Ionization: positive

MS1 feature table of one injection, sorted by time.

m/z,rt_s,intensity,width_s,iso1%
128.954,420,2.1e1,17,-
155.976,420,1.0e1,12,-
120.049,420,9.1e0,6,-
288.843,420,6.1e0,7,-
154.975,421,3.3e1,9,-
158.004,421,1.2e1,11,-
176.971,421,5.1e0,13,-
304.861,422,1.0e1,11,-
153.130,422,9.2e0,8,-
103.963,422,9.1e0,12,-
195.997,422,4.1e0,6,-
187.931,423,2.1e1,33,-
153.966,423,1.7e1,16,-
535.194,423,1.4e1,10,-
110.981,423,1.0e1,14,-
149.994,423,6.1e0,15,-
438.771,423,4.1e0,9,-
259.872,424,6.4e0,10,-
100.847,424,5.1e0,6,-
147.958,425,1.3e1,9,-
128.036,425,7.1e0,21,-
163.046,426,2.5e1,6,-
102.012,426,9.1e0,7,-
223.997,426,9.1e0,9,-
281.065,426,7.1e0,8,-
101.094,426,4.1e0,6,-
475.091,429,1.6e1,9,-
144.969,429,1.1e1,16,-
178.999,432,2.0e1,6,-
175.069,432,1.6e1,5,-
153.961,433,1.7e1,22,-
155.967,433,8.1e0,8,-
519.199,433,6.1e0,8,-
108.964,434,2.0e1,27,-
124.964,434,1.3e1,11,-
291.899,434,1.1e1,10,-
790.325,434,5.1e0,5,-
187.929,435,2.3e1,12,-
185.931,435,1.5e1,7,-
119.962,435,1.5e1,22,-
293.895,435,1.0e1,6,-
179.076,435,7.3e0,27,-
181.929,436,1.5e1,6,-
185.926,436,1.2e1,13,-
446.788,436,6.1e0,5,-
111.526,437,2.1e1,7,-
243.896,437,1.6e1,7,-
189.929,437,1.0e1,14,-
149.942,437,9.2e0,11,-
267.904,438,2.0e1,5,-
102.972,438,8.1e0,8,-
487.174,438,7.1e0,13,-
158.004,439,1.4e1,10,-
102.094,439,6.1e0,6,-
517.180,440,3.1e1,4,-
128.957,441,2.0e1,11,-
110.957,442,7.1e0,16,-
160.084,443,1.3e1,13,-
189.935,444,1.4e1,7,-
109.516,444,7.1e0,8,-
236.947,444,6.1e0,8,-
365.812,444,3.0e0,11,-
119.959,445,1.3e1,11,-
109.976,445,1.3e1,17,-
183.927,445,1.1e1,13,-
125.970,446,3.2e1,16,-
112.960,446,2.4e1,20,-
114.969,446,2.0e1,10,-
184.933,446,1.8e1,15,-
118.965,446,1.1e1,9,-
153.134,447,1.4e1,11,-
130.970,447,1.4e1,16,-
103.963,448,1.1e1,12,-
296.880,449,9.4e0,12,-
110.981,449,8.6e0,11,-
155.972,449,8.1e0,8,-
297.091,450,1.5e1,9,-
128.036,450,7.1e0,6,-
133.933,450,5.1e0,6,-
184.930,452,2.0e1,20,-
181.934,452,1.5e1,6,-
124.963,452,1.4e1,7,-
391.299,452,1.3e1,10,-
153.965,453,2.3e1,18,-
128.957,453,1.8e1,9,-
108.964,454,1.9e1,8,-
126.975,454,1.4e1,9,-
110.976,454,1.4e1,9,-
108.518,454,1.3e1,34,-
102.015,454,6.1e0,9,-
295.243,454,5.1e0,5,-
154.971,455,2.9e1,6,-
220.093,455,1.5e1,6,-
135.975,456,2.4e1,45,-
187.085,456,5.1e0,8,-
387.178,456,5.1e0,7,-
158.009,457,1.3e1,10,-
109.973,457,1.2e1,10,-
179.993,457,6.1e0,12,-
119.963,460,1.9e1,22,-
185.990,460,1.4e1,7,-
112.955,460,1.3e1,10,-
124.969,460,8.1e0,12,-
155.007,460,7.9e0,7,-
195.917,460,5.1e0,6,-
185.933,461,2.2e1,18,-
100.259,461,3.8e0,10,-
211.434,462,8.7e0,19,-
255.858,462,5.3e0,9,-
188.433,462,3.0e0,7,-
178.999,463,2.0e1,22,-
102.510,463,1.6e1,16,-
189.936,463,1.6e1,9,-
252.867,463,9.1e0,7,-
155.971,463,8.1e0,6,-
131.973,463,6.1e0,11,-
178.995,464,2.3e1,44,-
128.955,464,1.7e1,36,-
114.974,465,1.9e1,13,-
281.063,465,7.5e0,6,-
100.082,465,7.1e0,6,-
101.073,466,7.1e0,11,-
153.133,466,7.1e0,12,-
454.751,466,3.0e0,9,-
142.995,468,1.8e1,6,-
267.905,469,1.4e1,15,-
188.984,469,8.1e0,9,-
112.962,470,2.3e1,22,-
144.971,470,1.1e1,15,-
183.933,470,8.3e0,13,-
183.968,470,6.1e0,10,-
154.972,471,3.3e1,39,-
110.977,471,1.7e1,7,-
130.972,471,1.5e1,27,-
160.082,471,1.0e1,10,-
111.975,471,9.9e0,4,-
185.993,471,9.1e0,14,-
308.894,471,5.1e0,8,-
548.356,473,2.7e1,7,-
102.011,473,4.1e0,8,-
182.968,475,2.8e1,40,-
297.092,475,1.3e1,7,-
103.967,475,1.1e1,27,-
149.995,475,6.1e0,6,-
121.960,475,5.1e0,6,-
189.932,476,1.3e1,17,-
153.128,476,8.2e0,9,-
114.969,477,2.2e1,9,-
178.995,478,1.9e1,22,-
250.869,478,1.1e1,14,-
223.994,478,1.0e1,8,-
299.864,478,6.2e0,5,-
195.926,478,5.1e0,11,-
109.972,480,1.7e1,14,-
126.972,480,1.5e1,16,-
113.017,480,1.0e1,8,-
109.516,480,7.1e0,13,-
189.932,481,1.3e1,17,-
298.874,481,1.2e1,8,-
211.436,481,8.1e0,9,-
102.968,481,6.1e0,9,-
262.887,481,6.1e0,7,-
211.945,482,5.1e0,7,-
135.974,483,2.0e1,22,-
100.371,483,6.1e0,10,-
102.016,484,1.0e1,11,-
158.010,484,8.8e0,6,-
171.152,484,7.1e0,14,-
133.931,486,5.4e0,8,-
185.929,487,1.4e1,9,-
201.978,487,3.0e0,8,-
141.995,488,1.6e1,7,-
155.979,488,8.1e0,6,-
258.904,488,7.1e0,10,-
546.337,489,1.7e1,13,-
241.888,489,1.0e1,11,-
161.976,489,8.3e0,31,-
149.992,489,6.8e0,9,-
467.164,489,3.0e0,11,-
184.935,491,1.9e1,16,-
183.929,491,1.1e1,16,-
109.968,491,8.1e0,7,-
100.963,492,1.9e1,11,-
113.019,493,7.1e0,8,-
100.461,493,6.8e0,8,-
110.980,494,1.3e1,12,-
250.874,494,8.1e0,9,-
128.040,494,5.1e0,10,-
297.089,495,1.3e1,8,-
263.901,495,8.8e0,4,-
112.961,496,1.4e1,14,-
181.930,496,1.2e1,9,-
257.857,496,7.1e0,10,-
298.094,496,6.1e0,7,-
108.911,496,4.1e0,5,-
182.970,497,2.0e1,7,-
188.430,497,4.1e0,5,-
243.895,498,2.1e1,19,-
153.962,498,1.6e1,29,-
211.941,498,4.5e0,8,-
